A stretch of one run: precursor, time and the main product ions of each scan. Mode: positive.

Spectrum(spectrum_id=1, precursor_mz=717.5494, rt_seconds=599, mz=[117.0881, 184.0726, 203.0540, 575.5038, 577.5248, 717.5506], intensity=[1, 1, 4, 1, 1, 100])

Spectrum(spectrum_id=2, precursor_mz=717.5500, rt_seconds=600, mz=[203.0531, 717.5490], intensity=[2, 100])

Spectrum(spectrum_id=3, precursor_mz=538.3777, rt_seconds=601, mz=[133.0894, 184.8907, 203.0531, 204.0579, 282.2799, 289.1629, 336.8060, 536.6215, 538.3782], intensity=[2, 3, 15, 2, 5, 4, 2, 5, 100])

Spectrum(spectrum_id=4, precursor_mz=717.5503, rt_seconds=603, mz=[203.0526, 717.5498], intensity=[1, 100])

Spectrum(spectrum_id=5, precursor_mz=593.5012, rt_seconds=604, mz=[227.2368, 589.9102, 590.4094], intensity=[40, 70, 100])

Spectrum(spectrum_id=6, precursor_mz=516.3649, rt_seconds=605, mz=[505.3349, 513.4153, 514.4171, 516.3643], intensity=[4, 9, 6, 100])

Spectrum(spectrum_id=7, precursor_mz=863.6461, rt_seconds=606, mz=[89.0612, 117.0919, 177.1120, 203.0509, 268.2659, 365.1110, 860.6799, 861.6862, 863.6451], intensity=[1, 1, 1, 1, 1, 1, 1, 1, 100])

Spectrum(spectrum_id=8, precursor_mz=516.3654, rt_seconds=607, mz=[505.3395, 513.4097, 514.4174, 516.3653], intensity=[3, 18, 8, 100])

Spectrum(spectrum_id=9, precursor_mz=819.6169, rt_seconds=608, mz=[117.0916, 184.0733, 296.2915, 819.6186], intensity=[1, 1, 1, 100])

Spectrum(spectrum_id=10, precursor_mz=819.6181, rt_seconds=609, mz=[184.0722, 203.0519, 296.2968, 819.6182], intensity=[1, 1, 1, 100])

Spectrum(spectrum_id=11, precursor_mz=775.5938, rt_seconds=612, mz=[184.0736, 184.1721, 185.0774, 203.0519, 773.6456, 775.5916], intensity=[31, 3, 2, 1, 1, 100])

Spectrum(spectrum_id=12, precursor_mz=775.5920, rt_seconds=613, mz=[184.0736, 184.1695, 185.0766, 775.5920], intensity=[21, 3, 1, 100])

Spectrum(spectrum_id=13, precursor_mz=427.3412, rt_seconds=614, mz=[203.0508, 427.3405], intensity=[9, 100])

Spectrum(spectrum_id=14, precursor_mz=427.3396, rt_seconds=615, mz=[203.0531, 425.3591, 427.3398], intensity=[5, 5, 100])

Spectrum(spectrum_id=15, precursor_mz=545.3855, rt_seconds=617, mz=[203.0535, 543.4243, 545.3851], intensity=[4, 45, 100])

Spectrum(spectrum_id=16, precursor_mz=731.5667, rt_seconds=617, mz=[133.0853, 175.1358, 184.1740, 203.0514, 212.2014, 213.2105, 240.2327, 728.9792, 729.2361, 729.5023, 729.7328, 729.9860, 731.5665], intensity=[1, 1, 1, 1, 3, 1, 1, 2, 1, 2, 1, 1, 100])

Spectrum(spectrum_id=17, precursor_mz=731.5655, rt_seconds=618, mz=[117.0907, 175.1364, 203.0530, 212.2004, 520.4272, 728.9883, 729.2227, 729.4889, 729.7430, 731.5655], intensity=[1, 1, 2, 5, 1, 1, 1, 1, 1, 100])

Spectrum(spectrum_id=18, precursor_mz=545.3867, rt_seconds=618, mz=[169.1915, 203.0512, 289.1679, 494.0094, 543.4228, 545.3838], intensity=[2, 2, 2, 3, 40, 100])

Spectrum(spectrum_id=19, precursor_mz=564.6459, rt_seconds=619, mz=[203.0558, 282.2781, 299.3057, 310.3120, 396.4591, 564.6461], intensity=[3, 2, 2, 1, 2, 100])

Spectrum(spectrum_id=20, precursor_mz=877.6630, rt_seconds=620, mz=[117.0944, 133.0875, 175.1315, 190.9004, 203.0534, 836.0532, 875.6713, 877.6599], intensity=[1, 1, 1, 1, 1, 1, 1, 100])

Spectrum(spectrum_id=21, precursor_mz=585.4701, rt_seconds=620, mz=[203.0562, 475.9930, 558.0155, 559.0165, 582.4080, 583.4112, 585.4695], intensity=[3, 2, 7, 2, 1, 1, 100])

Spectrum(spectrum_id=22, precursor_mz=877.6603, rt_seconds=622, mz=[117.0896, 190.9035, 203.0511, 877.6594], intensity=[1, 1, 1, 100])

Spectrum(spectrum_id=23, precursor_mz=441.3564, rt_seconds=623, mz=[203.0496, 438.5030, 439.3833, 439.5090, 441.3554], intensity=[2, 12, 2, 8, 100])

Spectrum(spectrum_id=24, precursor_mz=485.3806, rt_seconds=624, mz=[203.0563, 485.3822], intensity=[3, 100])

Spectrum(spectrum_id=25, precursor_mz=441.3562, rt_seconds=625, mz=[203.0518, 242.2866, 438.5023, 439.3688, 439.5070, 441.3565], intensity=[1, 1, 14, 1, 9, 100])

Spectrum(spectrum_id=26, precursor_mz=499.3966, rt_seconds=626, mz=[203.0526, 496.5771, 497.4152, 499.3988], intensity=[6, 3, 3, 100])

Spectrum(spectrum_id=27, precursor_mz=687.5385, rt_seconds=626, mz=[117.0918, 162.9043, 190.9024, 203.0531, 467.3065, 684.4454, 684.9559, 685.1150, 685.2081, 685.4628, 685.5269, 685.7184, 685.9556, 687.5403], intensity=[1, 1, 1, 2, 1, 1, 2, 1, 4, 3, 1, 2, 1, 100])

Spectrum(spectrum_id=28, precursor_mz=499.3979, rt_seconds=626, mz=[203.0512, 496.5751, 497.4139, 499.3979], intensity=[8, 4, 4, 100])

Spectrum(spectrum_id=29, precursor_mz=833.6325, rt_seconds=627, mz=[117.0922, 175.1333, 177.1093, 203.0481, 233.1718, 240.2275, 612.1753, 645.5789, 779.1898, 833.6340], intensity=[1, 1, 1, 1, 1, 1, 1, 1, 1, 100])

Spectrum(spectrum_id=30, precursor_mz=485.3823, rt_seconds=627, mz=[485.3819], intensity=[100])

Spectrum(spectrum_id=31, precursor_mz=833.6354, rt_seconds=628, mz=[117.0929, 177.1114, 203.0530, 233.1767, 240.2355, 241.2375, 496.3231, 563.3728, 779.1937, 833.6342], intensity=[1, 1, 2, 1, 1, 1, 1, 1, 1, 100])

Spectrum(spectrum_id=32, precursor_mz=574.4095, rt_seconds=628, mz=[571.4577, 572.0367, 572.4496, 574.4071], intensity=[12, 7, 7, 100])

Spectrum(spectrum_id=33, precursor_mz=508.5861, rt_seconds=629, mz=[203.0530, 340.3892, 368.4330, 505.3374, 508.5827], intensity=[6, 3, 3, 2, 100])

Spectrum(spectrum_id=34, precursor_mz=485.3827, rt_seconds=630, mz=[485.3818], intensity=[100])

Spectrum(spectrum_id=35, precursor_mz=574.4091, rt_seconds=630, mz=[333.1865, 571.4550, 572.0348, 572.4597, 574.4053], intensity=[3, 13, 5, 4, 100])

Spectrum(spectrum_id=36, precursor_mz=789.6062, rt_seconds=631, mz=[117.0912, 175.1326, 184.0743, 185.0811, 203.0518, 321.2820, 605.5506, 744.2506, 787.7738, 789.6072], intensity=[1, 1, 19, 1, 1, 1, 1, 1, 1, 100])

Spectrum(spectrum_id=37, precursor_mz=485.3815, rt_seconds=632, mz=[203.0515, 485.3826], intensity=[4, 100])

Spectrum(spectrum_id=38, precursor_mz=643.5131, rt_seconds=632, mz=[89.0609, 203.0534, 643.5146], intensity=[2, 6, 100])

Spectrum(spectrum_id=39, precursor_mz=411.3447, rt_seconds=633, mz=[410.4732, 411.3436, 411.4726], intensity=[78, 100, 35])

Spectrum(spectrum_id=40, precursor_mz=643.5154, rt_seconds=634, mz=[117.0918, 133.0846, 203.0536, 640.4143, 643.5142], intensity=[1, 1, 4, 2, 100])

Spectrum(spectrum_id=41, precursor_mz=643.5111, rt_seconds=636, mz=[203.0524, 640.4081, 643.5134], intensity=[2, 1, 100])

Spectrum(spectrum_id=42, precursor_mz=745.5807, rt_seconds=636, mz=[108.0859, 115.0717, 117.0919, 157.1124, 175.1294, 203.0527, 233.1777, 291.2169, 365.1197, 605.5475, 606.5484, 679.4670, 743.4930, 743.7469, 744.0012, 745.5811], intensity=[4, 2, 7, 2, 3, 5, 2, 2, 2, 3, 1, 2, 7, 7, 10, 100])

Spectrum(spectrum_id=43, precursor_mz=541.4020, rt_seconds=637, mz=[190.9044, 203.0530, 204.0502, 282.2803, 289.1640, 538.6083, 541.4048], intensity=[5, 100, 6, 6, 6, 5, 6])

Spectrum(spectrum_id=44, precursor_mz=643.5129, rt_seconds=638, mz=[203.0561, 640.4091, 641.4340, 643.5141], intensity=[1, 1, 1, 100])

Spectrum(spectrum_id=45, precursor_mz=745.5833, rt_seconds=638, mz=[108.0860, 117.0923, 137.1032, 157.1224, 175.1339, 184.0718, 186.1304, 203.0508, 233.1790, 505.3375, 547.3683, 605.5533, 743.3165, 743.4976, 743.7461, 743.9879, 745.5819], intensity=[2, 2, 1, 2, 4, 1, 1, 3, 2, 1, 1, 1, 1, 3, 4, 4, 100])

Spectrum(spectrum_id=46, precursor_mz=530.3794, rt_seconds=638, mz=[203.0527, 365.1053, 366.1111, 527.1705, 527.4296, 528.4410, 530.3810], intensity=[29, 23, 5, 5, 55, 26, 100])

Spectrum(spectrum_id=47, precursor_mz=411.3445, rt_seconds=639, mz=[410.4735, 411.2984, 411.3469, 411.4760], intensity=[76, 4, 100, 26])

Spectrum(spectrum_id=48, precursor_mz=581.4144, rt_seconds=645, mz=[242.2822, 558.0167, 578.5264, 578.6650, 579.3520, 579.3904, 579.4359, 579.5236, 579.6662, 581.4130], intensity=[6, 8, 20, 33, 4, 5, 6, 7, 17, 100])

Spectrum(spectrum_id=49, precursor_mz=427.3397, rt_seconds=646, mz=[203.0523, 427.3420], intensity=[6, 100])

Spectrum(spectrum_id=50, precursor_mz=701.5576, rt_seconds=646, mz=[89.0601, 108.0883, 117.0929, 190.9033, 203.0533, 295.2643, 365.1075, 366.1064, 409.2720, 447.2930, 601.5220, 663.4464, 698.0054, 698.4767, 698.6014, 698.9619, 699.4739, 699.7220, 699.9633, 701.5541], intensity=[3, 2, 3, 4, 24, 2, 9, 2, 2, 2, 2, 2, 2, 5, 2, 3, 7, 2, 4, 100])

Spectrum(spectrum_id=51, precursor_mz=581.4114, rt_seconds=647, mz=[203.0546, 214.2557, 282.2771, 505.3413, 558.0190, 578.5178, 578.6586, 578.9348, 579.4335, 579.5206, 579.6622, 581.4155], intensity=[9, 5, 5, 5, 7, 22, 35, 6, 7, 6, 21, 100])

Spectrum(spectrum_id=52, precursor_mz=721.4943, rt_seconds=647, mz=[89.0611, 175.1328, 203.0534, 204.0569, 717.5487, 718.5427, 719.5275], intensity=[10, 11, 100, 11, 13, 50, 59])

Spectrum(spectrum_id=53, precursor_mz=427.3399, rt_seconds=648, mz=[203.0498, 425.3620, 427.3405], intensity=[3, 2, 100])

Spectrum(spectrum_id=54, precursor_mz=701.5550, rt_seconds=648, mz=[108.0838, 115.0742, 117.0875, 175.1370, 190.9016, 203.0535, 204.0567, 240.2385, 295.2619, 365.1079, 467.3057, 663.2018, 698.4918, 698.6066, 698.9915, 699.4647, 699.5396, 699.7191, 699.9724, 701.5564], intensity=[1, 1, 1, 1, 3, 14, 1, 1, 1, 3, 1, 1, 2, 1, 1, 3, 1, 3, 2, 100])

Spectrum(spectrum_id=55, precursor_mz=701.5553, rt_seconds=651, mz=[117.0905, 157.1015, 190.9008, 203.0534, 204.0554, 365.1044, 467.3120, 663.4267, 698.4816, 698.6014, 698.9996, 699.4691, 699.7295, 699.7882, 699.9688, 701.5558], intensity=[1, 1, 2, 10, 1, 2, 1, 1, 1, 1, 1, 2, 2, 1, 4, 100])

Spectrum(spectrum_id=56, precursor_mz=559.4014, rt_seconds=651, mz=[557.4421, 559.4003], intensity=[100, 83])

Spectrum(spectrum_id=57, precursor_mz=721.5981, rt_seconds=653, mz=[108.0868, 117.0879, 175.1324, 203.0520, 204.0583, 365.1035, 467.3696, 718.5539, 719.5377, 719.6792, 721.5986], intensity=[2, 3, 3, 18, 2, 2, 3, 8, 11, 1, 100])

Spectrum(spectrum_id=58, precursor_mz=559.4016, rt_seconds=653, mz=[557.4402, 559.4026], intensity=[100, 54])

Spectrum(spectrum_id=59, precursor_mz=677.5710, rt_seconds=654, mz=[203.0509, 284.8163, 395.3159, 396.3227, 673.5228, 673.9511, 674.2017, 674.5081, 674.7048, 674.9920, 675.4166, 675.5067, 677.5704], intensity=[2, 1, 5, 1, 1, 2, 6, 11, 2, 7, 1, 17, 100])

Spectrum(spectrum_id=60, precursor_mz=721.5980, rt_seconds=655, mz=[117.0909, 175.1296, 203.0534, 204.0552, 365.1065, 389.2543, 447.2935, 467.3739, 467.8161, 489.3233, 607.3939, 611.3502, 718.5643, 719.4284, 719.4611, 719.5264, 719.6583, 720.0820, 721.5989], intensity=[3, 2, 17, 2, 3, 2, 2, 2, 1, 2, 2, 2, 7, 2, 2, 13, 2, 2, 100])

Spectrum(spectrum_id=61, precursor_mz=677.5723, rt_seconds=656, mz=[115.0765, 203.0546, 395.3187, 423.3365, 505.3437, 673.9590, 674.1982, 674.4539, 674.5024, 674.7047, 674.9981, 675.2094, 675.5002, 675.9901, 677.5710], intensity=[1, 4, 4, 1, 1, 4, 4, 7, 8, 4, 8, 1, 8, 1, 100])

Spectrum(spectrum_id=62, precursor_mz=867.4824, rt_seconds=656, mz=[115.0758, 117.0879, 175.1324, 177.1182, 190.9013, 203.0539, 233.1762, 240.2352, 342.7708, 365.1068, 461.2883, 497.8220, 518.3574, 752.0021, 812.9016, 863.6471, 864.2834, 864.6511, 865.6287, 867.4817], intensity=[4, 3, 3, 2, 4, 9, 4, 3, 3, 6, 5, 3, 3, 3, 5, 6, 3, 8, 6, 100])

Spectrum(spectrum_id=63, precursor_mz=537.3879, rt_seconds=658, mz=[203.0528, 204.0541, 282.2795, 336.8000, 381.8045, 426.7980, 453.7853, 537.3860], intensity=[100, 7, 11, 7, 10, 9, 4, 39])

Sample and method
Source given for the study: food metagenome
Acquired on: maXis
Extract: ethanol
Material: food and beverage
Method: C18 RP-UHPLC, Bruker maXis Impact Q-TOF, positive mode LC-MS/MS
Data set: Global Foodomics dataset 3500
Repository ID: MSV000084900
